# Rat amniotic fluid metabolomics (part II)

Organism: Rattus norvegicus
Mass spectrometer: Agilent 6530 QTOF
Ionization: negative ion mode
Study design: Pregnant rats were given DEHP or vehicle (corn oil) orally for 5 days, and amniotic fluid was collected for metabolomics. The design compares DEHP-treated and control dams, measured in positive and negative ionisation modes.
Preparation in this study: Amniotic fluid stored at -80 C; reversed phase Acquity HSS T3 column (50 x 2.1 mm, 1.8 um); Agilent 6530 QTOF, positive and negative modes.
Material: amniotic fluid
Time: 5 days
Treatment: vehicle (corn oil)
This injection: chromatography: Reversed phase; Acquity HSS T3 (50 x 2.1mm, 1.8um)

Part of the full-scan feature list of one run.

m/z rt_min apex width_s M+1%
162.839 0.48 1.1e4 3 -
160.842 0.48 1.1e4 3 -
148.949 0.48 1.0e4 3 18
158.978 0.49 1.0e5 3 15
272.959 0.49 6.3e4 3 31
386.940 0.49 1.5e4 2 -
262.930 0.49 1.3e4 3 -
388.938 0.49 9.0e3 2 -
264.927 0.49 8.6e3 3 28
114.989 0.49 8.6e3 4 15
387.940 0.49 7.6e3 2 -
322.941 0.49 7.2e3 3 -
340.946 0.50 6.8e3 3 -
226.966 0.51 5.2e4 3 20
259.079 0.51 2.2e4 2 22
408.934 0.51 9.1e3 2 33
362.941 0.52 4.6e4 3 18
294.953 0.52 3.1e4 3 19
327.066 0.52 2.8e4 4 23
463.041 0.52 2.2e4 3 26
430.928 0.52 1.6e4 3 -
395.053 0.52 1.6e4 3 26
531.028 0.52 1.3e4 3 -
599.016 0.52 1.1e4 2 28
667.004 0.52 9.9e3 2 28
566.904 0.53 1.2e4 2 26
498.917 0.53 1.2e4 2 24
634.892 0.53 8.5e3 2 28
789.099 0.53 7.8e3 2 -
734.990 0.53 7.7e3 2 -
721.112 0.53 7.0e3 2 -
585.136 0.53 6.8e3 3 -
653.123 0.53 6.4e3 3 -
563.142 0.53 5.3e3 3 31
248.961 0.53 1.9e5 3 5
316.948 0.53 1.5e5 3 6
384.936 0.53 1.0e5 2 7
452.924 0.53 9.9e4 2 8
520.912 0.53 8.3e4 2 9
588.900 0.53 7.5e4 2 9
349.061 0.53 5.2e4 3 11
656.887 0.53 4.7e4 2 11
417.048 0.53 4.5e4 3 11
485.036 0.53 3.7e4 3 14
621.011 0.53 3.6e4 3 15
724.874 0.53 3.5e4 2 -
553.024 0.53 3.4e4 3 15
688.999 0.53 3.4e4 3 18
756.986 0.53 2.4e4 2 -
792.862 0.53 2.3e4 2 -
824.973 0.53 1.8e4 2 -
892.961 0.53 1.5e4 2 -
604.873 0.53 8.5e3 2 -
536.885 0.53 7.8e3 2 -
672.860 0.53 6.1e3 2 -
400.909 0.53 5.3e3 2 -
112.986 0.54 3.8e5 3 2
180.972 0.54 7.0e4 3 3
281.073 0.54 4.5e4 4 11
390.892 0.54 2.5e4 2 -
458.879 0.54 2.2e4 2 -
186.929 0.54 1.9e4 2 -
213.085 0.55 1.5e5 4 8
238.931 0.55 4.6e4 2 -
306.919 0.55 4.4e4 2 -
240.929 0.55 1.5e4 2 -
308.917 0.55 1.5e4 4 -
427.166 0.55 1.1e4 4 -
376.904 0.55 9.2e3 4 -
407.019 0.55 8.2e3 2 -
339.032 0.55 7.9e3 3 -
475.007 0.55 6.6e3 2 -
102.957 0.56 6.6e4 2 -
313.186 0.56 3.4e4 2 -
296.890 0.56 3.1e4 2 -
286.861 0.56 2.9e4 3 -
288.858 0.56 2.8e4 3 -
228.902 0.56 2.7e4 2 -
104.954 0.56 2.1e4 2 -
298.887 0.56 1.9e4 2 -
381.173 0.56 1.8e4 3 16
230.900 0.56 1.5e4 2 -
170.944 0.56 1.3e4 2 -
449.161 0.56 1.3e4 4 18
354.849 0.56 1.3e4 2 -
356.845 0.56 1.2e4 2 -
203.056 0.56 9.4e3 2 -
290.855 0.56 9.4e3 3 -
517.149 0.56 9.3e3 4 -
414.805 0.56 7.9e3 2 -
424.831 0.56 7.4e3 2 -
482.791 0.56 7.4e3 2 -
160.915 0.56 6.5e3 3 -
359.179 0.56 6.3e3 2 -
527.266 0.56 5.4e3 2 -
145.097 0.57 5.4e4 3 7
94.925 0.57 3.3e4 3 -
278.829 0.57 2.8e4 3 -
276.832 0.57 2.2e4 3 -
270.798 0.57 1.5e4 3 -
220.870 0.57 1.4e4 3 -
218.873 0.57 1.3e4 3 -
152.883 0.57 1.2e4 3 -
150.887 0.57 1.1e4 3 -
336.788 0.57 9.5e3 3 -
210.842 0.57 9.3e3 3 -
172.022 0.57 8.3e3 3 -
208.845 0.57 7.6e3 3 -
326.759 0.57 6.3e3 3 -
580.648 0.57 6.0e3 3 -
338.785 0.57 5.9e3 3 -
578.651 0.57 5.4e3 3 -
154.062 0.58 2.6e4 3 -
268.800 0.58 2.2e4 3 -
266.804 0.58 1.4e4 3 -
222.049 0.58 8.3e3 3 -
377.088 0.65 1.9e4 3 -
160.842 0.65 1.0e4 2 -
185.023 0.65 1.0e4 3 -
955.974 0.65 9.2e3 8 -
308.099 0.65 9.2e3 3 -
225.062 0.65 7.8e3 3 -
199.039 0.66 2.2e5 3 7
256.061 0.66 1.7e5 3 9
133.015 0.66 1.2e5 3 -
179.057 0.66 7.3e4 3 9
149.046 0.66 6.4e4 3 -
155.011 0.66 5.2e4 2 6
146.047 0.66 4.2e4 2 -
175.026 0.66 3.5e4 5 -
167.022 0.66 2.5e4 4 -
254.983 0.66 2.2e4 2 -
269.058 0.66 1.9e4 2 -
209.070 0.66 1.9e4 2 -
173.094 0.66 1.3e4 2 -
300.039 0.66 8.0e3 3 -
115.005 0.66 7.4e3 2 -
349.075 0.66 6.6e3 3 -
365.121 0.66 6.3e3 2 -
259.059 0.66 5.6e3 3 -
539.140 0.66 5.4e3 3 -
119.036 0.67 5.1e4 4 5
144.031 0.67 3.4e4 3 -
131.047 0.67 9.1e3 4 -
126.021 0.67 8.8e3 2 -
145.015 0.68 9.9e4 4 -
190.020 0.68 4.2e4 3 -
105.021 0.68 3.5e4 4 -
116.071 0.68 1.1e4 8 -
247.978 0.68 9.2e3 4 -
163.060 0.68 8.4e3 2 -
116.036 0.68 6.4e3 3 -
279.039 0.68 2.1e4 9 -
87.010 0.68 1.8e4 4 -
101.025 0.68 1.3e4 3 -
202.973 0.68 7.5e3 3 -
146.965 0.68 5.6e3 3 -
178.996 0.69 1.4e4 3 -
197.808 0.71 9.7e4 4 -
405.028 0.71 8.6e4 2 13
195.811 0.71 7.8e4 4 -
270.959 0.71 4.7e4 4 10
427.010 0.71 4.6e4 3 16
199.805 0.71 4.6e4 4 -
448.992 0.71 3.1e4 3 15
174.040 0.71 1.7e4 4 -
641.021 0.71 1.4e4 2 -
619.039 0.71 1.3e4 2 24
506.951 0.71 1.1e4 3 -
306.936 0.71 1.1e4 4 -
201.801 0.71 9.4e3 4 -
663.003 0.71 9.4e3 2 -
386.877 0.71 9.3e3 4 -
308.932 0.71 6.8e3 4 -
684.984 0.71 6.6e3 2 -
191.019 0.72 1.0e6 4 6
248.978 0.72 8.1e4 4 7
328.919 0.72 2.2e4 4 -
388.875 0.72 8.0e3 4 -
260.023 0.73 1.1e4 3 -
147.029 0.74 1.2e4 3 -
270.798 0.74 5.7e3 4 -
217.030 0.75 2.9e4 6 8
148.043 0.76 1.7e4 4 -
129.019 0.76 1.4e4 4 6
213.888 0.78 6.1e3 3 -
204.941 0.78 6.3e3 3 -
146.983 0.79 6.2e4 4 4
166.014 0.79 1.5e4 6 -
258.997 0.79 1.4e4 3 -
260.996 0.79 5.5e3 3 -
269.087 0.80 2.9e4 5 -
208.974 0.80 9.7e3 11 -
201.038 0.81 1.3e5 5 7
125.001 0.81 3.3e4 5 -
313.052 0.81 1.2e4 4 12
126.998 0.81 1.2e4 5 -
307.036 0.81 5.5e3 5 -
89.025 0.82 8.5e5 4 3
187.042 0.82 1.4e5 4 8
179.056 0.82 5.9e4 4 8
186.044 0.82 3.5e4 4 -
352.062 0.83 6.7e3 4 -
298.006 0.83 6.5e3 5 -
240.049 0.83 4.6e4 4 11
173.009 0.83 2.8e4 6 -
308.098 0.83 2.3e4 5 15
218.066 0.83 1.6e4 4 -
155.010 0.83 1.1e4 6 7
247.991 0.83 9.2e3 3 -
111.018 0.83 6.0e3 9 -
430.084 0.83 5.3e3 3 -
128.036 0.84 7.0e5 4 6
257.078 0.84 4.1e4 3 -
185.994 0.84 3.5e4 4 -
164.012 0.84 1.9e4 4 -
187.991 0.84 1.2e4 4 -
337.019 0.84 1.1e4 3 13
146.047 0.84 1.1e4 4 -
394.977 0.84 5.3e3 4 18
113.022 0.85 6.3e3 6 12
372.104 0.86 2.2e4 5 19
112.986 0.86 1.6e4 6 -
116.071 0.87 1.3e4 5 9
112.040 0.87 1.1e4 5 -
131.044 0.87 8.4e3 4 -
190.019 0.87 6.3e3 5 -
173.988 0.88 1.0e4 4 -
216.040 0.89 6.4e3 7 -
320.062 0.89 5.6e3 7 -
243.062 0.90 2.2e4 4 12
281.046 0.90 1.7e4 5 13
157.012 0.90 1.3e4 6 -
145.014 0.91 3.3e4 5 -
180.066 0.91 2.6e4 6 14
346.056 0.91 5.9e3 4 22
148.043 0.92 2.8e4 5 -
262.059 0.93 8.0e3 4 -
189.040 0.93 2.1e5 3 8
115.004 0.94 2.6e4 2 -
278.996 0.97 4.9e4 2 12
150.984 0.97 1.4e4 2 -
269.044 0.97 1.2e4 2 -
133.010 0.97 8.5e3 2 -
156.971 0.97 8.1e3 2 -
215.998 0.97 6.6e3 2 -
424.097 0.97 6.1e3 2 -
313.010 0.98 7.2e3 2 -
195.005 0.98 6.4e3 2 -
166.979 0.98 4.0e4 2 8
192.023 1.01 3.1e4 3 -
405.028 1.01 2.4e4 2 16
248.978 1.01 1.7e4 3 -
111.009 1.01 1.4e4 3 -
427.010 1.01 9.4e3 3 -
193.024 1.01 7.9e3 3 -
288.986 1.01 6.1e3 4 -
250.976 1.01 5.6e3 2 -
303.033 1.02 1.7e4 4 -
310.969 1.02 1.4e4 3 -
157.012 1.03 9.9e3 15 -
129.019 1.05 1.3e4 4 -
173.008 1.05 1.3e4 6 -
229.031 1.05 6.7e3 4 -
117.019 1.06 1.1e5 4 4
135.030 1.06 1.0e4 9 -
73.030 1.06 7.4e3 4 -
236.968 1.06 7.0e3 4 -
229.034 1.06 7.0e3 4 -
215.033 1.10 1.1e4 22 -
238.032 1.11 8.4e3 5 15
128.035 1.18 1.8e5 5 7
185.994 1.18 1.3e4 5 9
257.077 1.18 9.0e3 4 -
196.023 1.18 8.7e3 4 17
331.092 1.18 5.6e3 5 20
372.105 1.18 2.4e4 5 18
247.985 1.18 1.1e4 5 -
130.051 1.23 2.8e4 4 7
151.026 1.25 2.6e4 7 7
160.061 1.25 1.3e4 4 -
248.053 1.26 1.7e4 13 -
204.087 1.28 1.2e4 4 -
383.122 1.28 6.0e4 4 19
238.026 1.28 2.4e4 7 11
216.043 1.28 1.1e4 5 -
586.178 1.28 5.9e3 4 34
180.066 1.29 2.4e5 5 10
424.136 1.29 5.7e4 4 20
300.015 1.29 1.4e4 8 15
361.133 1.29 1.3e4 3 -
441.081 1.29 8.1e3 5 26
117.019 1.30 7.5e4 4 6
280.042 1.30 1.6e4 9 -
73.030 1.30 5.3e3 4 -
361.091 1.31 9.4e3 2 -
279.039 1.33 1.5e5 9 -
281.036 1.33 5.0e4 9 11
96.960 1.33 7.0e3 27 -
243.062 1.34 2.6e4 7 14
289.067 1.34 1.9e4 5 13
147.065 1.34 1.5e4 5 -
333.095 1.34 1.2e4 4 16
189.040 1.35 5.4e4 4 -
161.044 1.35 2.4e4 4 8
260.028 1.35 9.7e3 3 13
190.058 1.35 6.5e3 4 -
171.027 1.38 1.4e4 5 -
103.040 1.38 9.7e3 5 -
160.998 1.38 8.1e3 5 -
222.988 1.38 6.3e3 5 -
229.069 1.38 5.5e3 4 15
133.050 1.41 7.2e3 5 -
188.002 1.43 7.9e3 8 -
162.838 1.43 6.0e3 14 -
160.841 1.44 6.9e3 15 -
303.073 1.44 6.0e3 3 -
215.035 1.45 2.5e4 9 -
179.055 1.45 8.8e3 13 -
217.030 1.45 8.6e3 15 -
234.097 1.45 6.9e3 4 -
129.020 1.45 5.2e3 4 -
198.074 1.46 3.1e4 11 11
462.240 1.46 1.8e4 10 22
283.163 1.46 1.0e4 11 15
188.045 1.46 8.6e3 12 -
250.031 1.46 5.4e3 12 -
130.087 1.47 2.8e5 10 7
310.150 1.47 7.6e3 10 16
255.960 1.47 6.9e3 11 -
226.074 1.47 6.6e3 11 -
345.134 1.47 5.5e3 10 -
481.164 1.48 5.6e3 10 28
577.285 1.53 7.3e3 10 -
351.078 1.54 6.6e3 11 -
547.329 1.55 4.2e4 9 29
576.282 1.55 2.5e4 9 -
491.193 1.55 9.0e3 10 26
205.035 1.55 6.1e3 4 -
260.045 1.55 6.0e3 12 15
266.057 1.55 5.3e3 14 -
204.087 1.56 1.5e4 4 -
227.068 1.56 8.8e3 12 16
273.072 1.57 1.8e4 12 12
147.066 1.57 1.5e4 5 -
358.161 1.58 1.0e4 11 -
389.186 1.58 5.9e3 14 -
103.040 1.59 1.1e4 9 5
144.066 1.59 1.0e4 5 -
263.044 1.59 4.3e4 20 12
317.098 1.63 6.1e3 6 -
129.061 1.65 5.5e4 10 -
164.944 1.71 7.3e3 39 -
356.121 1.74 5.9e3 7 19
302.066 1.75 2.9e4 7 -
145.051 1.75 1.5e4 4 -
304.063 1.75 8.6e3 8 -
370.136 1.75 8.4e3 4 18
312.095 1.75 7.2e3 7 -
131.035 1.78 7.8e3 6 6
427.140 1.78 7.8e3 4 -
267.073 1.81 1.6e4 5 13
160.044 1.84 9.4e4 6 10
218.002 1.84 8.9e3 7 -
343.077 1.84 7.6e3 5 17
279.992 1.84 7.2e3 7 11
228.031 1.84 1.6e4 6 12
966.001 1.94 1.8e4 5 20
119.036 1.95 8.5e3 31 -
955.972 1.95 7.3e3 9 19
215.033 1.99 7.3e3 33 8
277.086 1.99 7.7e3 6 -
131.035 2.04 6.2e3 3 7
145.051 2.07 9.6e3 4 8
245.113 2.12 1.1e4 6 15
207.077 2.15 1.5e4 9 13
115.040 2.16 8.8e4 14 6
190.050 2.16 6.0e3 9 -
275.064 2.16 5.3e3 9 17
373.125 2.17 9.2e3 6 20
293.054 2.19 1.0e4 8 16
183.027 2.22 8.4e3 16 9
365.135 2.25 9.7e3 12 20
174.956 2.34 1.2e4 45 4
277.085 2.34 7.1e3 5 12
309.109 2.39 9.4e3 6 19
131.035 2.40 9.7e3 6 -
344.134 2.40 5.8e3 10 -
87.046 2.40 5.3e3 7 -
188.093 2.41 1.1e4 4 -
445.119 2.42 5.4e3 9 -
222.030 2.43 1.4e4 11 -
564.193 2.44 3.0e4 8 33
583.117 2.44 8.1e3 8 -
245.114 2.45 1.0e4 4 -
300.046 2.45 5.5e3 12 -
191.014 2.45 5.3e3 5 -
419.118 2.46 1.1e4 9 23
593.146 2.46 7.4e3 8 -
164.072 2.47 9.1e5 7 10
